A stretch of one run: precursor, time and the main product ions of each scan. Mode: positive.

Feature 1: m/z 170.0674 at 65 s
tall (above 50% of base peak): [86.029]
medium (10-50%): [68.020,69.028,71.009,85.054,126.010]
short (below 10%): [59.009,67.026,85.009,87.031,97.007,102.056,125.037,127.019,152.025,153.030]

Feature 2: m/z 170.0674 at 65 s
tall (above 50% of base peak): [68.020]
medium (10-50%): [58.037,59.044,81.015,84.050,86.028]
short (below 10%): [69.014,69.028,98.011,128.024,151.012]

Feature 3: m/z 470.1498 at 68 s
tall (above 50% of base peak): [334.131,470.154]
medium (10-50%): [118.085,295.191,316.116,423.840,453.992]
short (below 10%): [335.169,454.160]

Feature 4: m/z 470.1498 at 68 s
tall (above 50% of base peak): [334.139]
medium (10-50%): [180.111,234.099,290.092,316.118,317.122,335.144,367.127,470.156]
short (below 10%): [334.098,337.144,370.279,383.120]

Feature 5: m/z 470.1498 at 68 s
tall (above 50% of base peak): [198.120]
medium (10-50%): [103.041,199.130,234.088,367.126,453.116]
short (below 10%): [269.074,280.121,296.114]

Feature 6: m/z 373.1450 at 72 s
tall (above 50% of base peak): [373.145]
medium (10-50%): [213.070,269.097]
short (below 10%): [114.865,127.038,183.069,260.097,270.106,271.108]

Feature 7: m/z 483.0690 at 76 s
tall (above 50% of base peak): [291.001,304.032,325.954,332.032]
medium (10-50%): [58.067,103.039,155.999,190.940,219.005,221.013,246.991,247.997,253.234,258.977,286.022,289.997,292.015,305.038,306.075,326.954,329.045,330.011,331.038,346.051,347.054,348.066,349.049,380.993]

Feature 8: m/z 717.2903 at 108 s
tall (above 50% of base peak): [281.098,355.136,441.171,471.180,527.212,717.295]
medium (10-50%): [195.063,269.101,282.099,299.105,356.136,367.138,385.144,386.145,442.171,453.180,528.212,557.214,558.212,613.245,614.243]
short (below 10%): [140.069,196.071,213.079,283.103,357.137,368.140,473.188]

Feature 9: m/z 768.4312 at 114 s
tall (above 50% of base peak): [768.434]
short (below 10%): [401.220,723.965,740.498,750.432]

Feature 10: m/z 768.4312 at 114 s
tall (above 50% of base peak): [768.435]
short (below 10%): [313.172,322.200,400.203,456.205,500.789,537.320,544.090,609.536,688.407,696.405,724.393]

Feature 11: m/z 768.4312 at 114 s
tall (above 50% of base peak): [768.436]
short (below 10%): [313.181,363.240,422.218,428.242,469.221,478.246,478.282,479.024,489.234,551.295,647.387,658.385,666.103,694.389,695.392,695.441,709.404,724.399,724.434,726.406,727.423,734.413,738.430,750.437,751.463,752.439,765.068]

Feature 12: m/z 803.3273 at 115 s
tall (above 50% of base peak): [803.327]
short (below 10%): [168.802,281.099,355.130,399.255,798.826]

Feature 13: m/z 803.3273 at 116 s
tall (above 50% of base peak): [803.328]
short (below 10%): [140.070,269.107,281.093,385.156,441.169,527.188,600.638,613.234,643.257,649.525,651.338,716.475]

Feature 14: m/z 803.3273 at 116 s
tall (above 50% of base peak): [441.174,803.333]
medium (10-50%): [175.919,195.066,269.113,271.103,282.098,367.144,385.143,387.161,442.191,471.170,527.208,539.213,557.220,613.229,613.254,614.241,699.282]
short (below 10%): [299.106,355.149,441.244,454.190,471.205,472.259,473.183,528.209,645.249]

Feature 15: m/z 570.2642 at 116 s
tall (above 50% of base peak): [570.271]
medium (10-50%): [542.826]
short (below 10%): [500.199,566.964]

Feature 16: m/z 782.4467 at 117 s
tall (above 50% of base peak): [782.451]
short (below 10%): [140.066,177.987,184.071,327.199,384.206,391.215,414.214,449.225,450.253,480.223,483.241,497.251,501.254,565.314,596.317,660.374,690.395,708.414,720.396,738.424,739.433,741.805,746.408,752.428,753.460,764.439,765.432]

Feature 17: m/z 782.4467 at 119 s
tall (above 50% of base peak): [782.447]
short (below 10%): [140.077,184.096,646.945,724.365,739.416]

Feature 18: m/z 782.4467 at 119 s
tall (above 50% of base peak): [782.452]
medium (10-50%): [57.067,80.946,140.064,184.070,388.219,634.328,738.415,764.423,764.446,765.422,765.458,766.436]
short (below 10%): [275.125,296.141,358.949,401.095,417.010,561.981,578.300,653.143,660.385,690.413,708.345,716.429,723.891,740.478]

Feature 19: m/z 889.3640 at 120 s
tall (above 50% of base peak): [889.370]
short (below 10%): [269.096,281.096,471.170,699.279,729.277]

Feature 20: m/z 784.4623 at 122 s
tall (above 50% of base peak): [784.468]
short (below 10%): [211.101,414.211,483.239,583.791]

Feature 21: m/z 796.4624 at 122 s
tall (above 50% of base peak): [796.468]
short (below 10%): [244.962,564.342,642.372,703.485,722.783,739.438,756.929,763.351,768.026,780.389,791.634]

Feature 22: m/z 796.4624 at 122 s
tall (above 50% of base peak): [796.463]
short (below 10%): [140.066,141.072,157.042,184.098,337.260,441.951,577.345,680.372,752.446,758.939,766.456,791.981,793.240]

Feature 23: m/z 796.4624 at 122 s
tall (above 50% of base peak): [796.469]
short (below 10%): [140.069,143.068,162.990,184.088,251.065,400.223,402.322,414.212,431.871,483.244,487.240,497.286,501.258,503.236,515.265,516.284,629.372,674.353,716.458,722.436,752.434,753.454,761.458,766.662,767.463,778.465,779.462]

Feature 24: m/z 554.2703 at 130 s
tall (above 50% of base peak): [83.086,554.268]
medium (10-50%): [89.057,256.262,298.279,312.316,340.195,368.165,527.270]
short (below 10%): [140.067,174.963,190.052,276.111,283.229,327.165,379.230]

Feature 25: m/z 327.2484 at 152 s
tall (above 50% of base peak): [75.110,265.231,310.327]

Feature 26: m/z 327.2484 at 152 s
tall (above 50% of base peak): [310.338]
medium (10-50%): [70.082,254.265]
short (below 10%): [240.289,309.065]

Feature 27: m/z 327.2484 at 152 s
tall (above 50% of base peak): [57.086]
medium (10-50%): [70.083,72.097,95.104,102.109,109.124,119.107,140.087,258.139]

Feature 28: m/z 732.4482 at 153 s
tall (above 50% of base peak): [732.453]
short (below 10%): [194.997,401.262,411.228,414.241,442.236,467.260,488.262,508.320,576.349,619.351,620.370,658.429,679.526,730.355]

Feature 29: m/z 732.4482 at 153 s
tall (above 50% of base peak): [732.453]
medium (10-50%): [506.282,507.280,619.363,620.371]
short (below 10%): [82.026,195.004,197.057,267.178,401.230,402.247,419.255,467.252,468.249,488.275,558.327,573.363,573.389,574.363,591.344,601.362,670.421,671.415,686.421,688.415,714.429,714.460,715.428]

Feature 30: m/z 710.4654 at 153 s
tall (above 50% of base peak): [86.098,265.234,270.138,379.255,419.248,448.279,674.444]
medium (10-50%): [135.113,245.184,245.201,292.227,311.243,314.202,328.326,332.231,333.225,352.266,361.241,420.250,430.265,439.239,449.284,466.286,466.307,536.401,561.367,665.454,693.455]

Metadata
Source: Antarctic bacteria
MS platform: Agilent QTOF
Preparation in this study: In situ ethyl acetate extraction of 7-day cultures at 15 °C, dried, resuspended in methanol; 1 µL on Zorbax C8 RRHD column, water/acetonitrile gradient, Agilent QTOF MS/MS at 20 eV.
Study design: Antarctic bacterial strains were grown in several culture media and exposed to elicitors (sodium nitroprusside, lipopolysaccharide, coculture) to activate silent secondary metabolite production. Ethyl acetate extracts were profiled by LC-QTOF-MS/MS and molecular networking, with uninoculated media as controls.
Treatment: untreated control
Medium: CGA
Dataset: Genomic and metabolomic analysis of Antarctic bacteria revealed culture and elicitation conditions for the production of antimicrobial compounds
